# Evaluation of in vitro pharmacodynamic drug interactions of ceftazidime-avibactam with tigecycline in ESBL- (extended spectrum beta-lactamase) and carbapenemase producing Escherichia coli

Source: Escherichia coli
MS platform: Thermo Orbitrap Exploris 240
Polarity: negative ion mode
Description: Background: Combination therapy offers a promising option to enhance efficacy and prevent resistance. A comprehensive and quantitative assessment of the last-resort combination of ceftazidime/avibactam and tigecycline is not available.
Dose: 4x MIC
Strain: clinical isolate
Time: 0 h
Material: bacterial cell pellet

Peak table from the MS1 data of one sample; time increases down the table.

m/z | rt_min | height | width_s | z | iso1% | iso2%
408.2062 | 0.73 | 2.3e5 | 6 | - | - | -
361.1876 | 0.73 | 2.1e5 | 10 | - | - | -
403.3435 | 0.73 | 2.1e5 | 3 | - | - | -
409.2631 | 0.73 | 1.8e5 | 3 | - | - | -
352.3306 | 0.73 | 1.6e5 | 4 | - | - | -
370.2968 | 0.73 | 1.6e5 | 5 | - | - | -
459.3695 | 0.73 | 1.4e5 | 4 | - | - | -
263.1654 | 0.73 | 1.2e5 | 2 | - | - | -
353.2160 | 0.74 | 1.5e6 | 4 | 1 | 18 | -
658.5164 | 0.74 | 1.5e6 | 4 | 1 | 46 | -
167.8369 | 0.74 | 5.9e5 | 10 | - | - | -
489.3259 | 0.74 | 5.2e5 | 5 | - | - | -
415.3072 | 0.74 | 3.1e5 | 6 | - | - | -
179.0383 | 0.74 | 2.6e5 | 19 | - | - | -
171.8319 | 0.74 | 2.4e5 | 5 | - | - | -
375.2758 | 0.74 | 1.6e5 | 3 | - | - | -
381.2323 | 0.75 | 2.1e6 | 4 | 1 | 19 | -
293.1796 | 0.75 | 1.9e6 | 4 | - | - | -
379.2528 | 0.75 | 1.6e6 | 4 | 1 | 22 | -
425.2584 | 0.75 | 1.6e6 | 5 | 1 | 25 | -
309.1744 | 0.75 | 1.6e6 | 4 | - | - | -
337.2059 | 0.75 | 1.4e6 | 4 | 1 | 21 | -
700.4361 | 0.75 | 1.1e6 | 3 | 1 | 46 | -
337.3115 | 0.75 | 1.1e6 | 5 | 1 | 30 | -
134.8948 | 0.75 | 1.1e6 | 6 | - | - | -
567.5357 | 0.75 | 8.7e5 | 2 | - | - | -
101.0609 | 0.75 | 8.4e5 | 44 | - | - | -
714.4514 | 0.75 | 8.2e5 | 4 | 1 | 62 | -
309.2801 | 0.75 | 7.8e5 | 7 | - | - | -
240.0594 | 0.75 | 7.7e5 | 4 | - | - | -
239.1655 | 0.75 | 7.2e5 | 5 | - | - | -
167.1443 | 0.75 | 6.9e5 | 4 | - | - | -
469.2841 | 0.75 | 6.7e5 | 5 | - | - | -
254.1399 | 0.75 | 5.9e5 | 4 | - | - | -
224.0281 | 0.75 | 4.5e5 | 2 | - | - | -
70.8167 | 0.75 | 4.1e5 | 3 | - | - | -
421.2996 | 0.75 | 3.9e5 | 3 | - | - | -
301.2174 | 0.75 | 3.9e5 | 6 | - | - | -
700.4868 | 0.75 | 3.6e5 | 4 | - | - | -
296.2677 | 0.75 | 3.6e5 | 4 | - | - | -
701.4934 | 0.75 | 3.6e5 | 3 | - | - | -
314.1613 | 0.75 | 3.2e5 | 4 | - | - | -
317.2700 | 0.75 | 3.1e5 | 6 | - | - | -
435.3151 | 0.75 | 3.1e5 | 4 | - | - | -
388.2250 | 0.75 | 3.1e5 | 2 | - | - | -
365.2373 | 0.75 | 2.9e5 | 6 | - | - | -
656.5004 | 0.75 | 2.9e5 | 5 | - | - | -
513.3104 | 0.75 | 2.9e5 | 5 | - | - | -
323.1901 | 0.75 | 2.8e5 | 5 | - | - | -
623.5977 | 0.75 | 2.6e5 | 5 | - | - | -
566.5236 | 0.75 | 2.4e5 | 4 | - | - | -
365.2683 | 0.75 | 2.4e5 | 4 | - | - | -
402.2324 | 0.75 | 2.3e5 | 3 | - | - | -
295.1664 | 0.75 | 2.3e5 | 4 | - | - | -
387.3122 | 0.75 | 1.7e5 | 4 | - | - | -
430.3544 | 0.75 | 1.6e5 | 6 | - | - | -
539.5049 | 0.76 | 1.2e6 | 4 | 1 | 31 | -
353.3066 | 0.76 | 9.4e5 | 6 | - | - | -
295.2643 | 0.76 | 8.2e5 | 7 | - | - | -
249.1498 | 0.76 | 7.8e5 | 5 | - | - | -
353.2010 | 0.76 | 7.1e5 | 5 | - | - | -
303.2332 | 0.76 | 5.9e5 | 4 | - | - | -
191.1080 | 0.76 | 5.5e5 | 3 | - | - | -
397.2271 | 0.76 | 4.6e5 | 5 | - | - | -
565.5199 | 0.76 | 3.9e5 | 6 | - | - | -
686.4204 | 0.76 | 3.8e5 | 3 | - | - | -
377.2371 | 0.76 | 3.3e5 | 7 | - | - | -
680.4673 | 0.76 | 2.8e5 | 4 | - | - | -
687.9798 | 0.76 | 2.7e5 | 6 | - | - | -
246.1502 | 0.76 | 2.5e5 | 6 | - | - | -
389.2553 | 0.76 | 2.4e5 | 4 | - | - | -
403.2705 | 0.76 | 2.2e5 | 4 | - | - | -
345.2288 | 0.76 | 2.1e5 | 9 | - | - | -
441.2532 | 0.76 | 2.0e5 | 3 | - | - | -
383.3539 | 0.76 | 1.7e5 | 5 | - | - | -
70.3128 | 0.76 | 1.6e5 | 3 | - | - | -
397.3326 | 0.76 | 1.5e5 | 8 | - | - | -
235.1215 | 0.76 | 1.4e5 | 8 | - | - | -
329.2336 | 0.76 | 1.3e5 | 4 | - | - | -
630.4850 | 0.77 | 1.3e6 | 5 | 1 | 31 | -
351.2212 | 0.77 | 1.3e6 | 4 | 1 | 28 | -
120.9014 | 0.77 | 8.0e5 | 9 | - | - | -
537.4888 | 0.77 | 7.0e5 | 5 | 1 | 42 | -
349.2058 | 0.77 | 5.3e5 | 5 | - | - | -
461.2945 | 0.77 | 5.0e5 | 5 | - | - | -
63.8088 | 0.77 | 4.9e5 | 5 | - | - | -
628.4697 | 0.77 | 4.0e5 | 4 | - | - | -
177.0923 | 0.77 | 2.9e5 | 4 | - | - | -
341.3063 | 0.77 | 2.9e5 | 6 | - | - | -
595.5669 | 0.77 | 2.6e5 | 4 | - | - | -
333.2650 | 0.77 | 2.6e5 | 6 | - | - | -
395.3538 | 0.77 | 1.5e5 | 5 | - | - | -
303.2541 | 0.77 | 1.5e5 | 6 | - | - | -
169.0872 | 0.78 | 8.8e5 | 6 | - | - | -
179.1080 | 0.78 | 5.8e5 | 6 | - | - | -
137.0246 | 0.78 | 4.6e5 | 4 | - | - | -
195.0778 | 0.78 | 2.4e5 | 4 | - | - | -
375.2413 | 0.78 | 2.2e5 | 7 | - | - | -
323.2595 | 0.78 | 1.5e5 | 6 | - | - | -
283.2564 | 0.79 | 1.3e6 | 3 | - | - | -
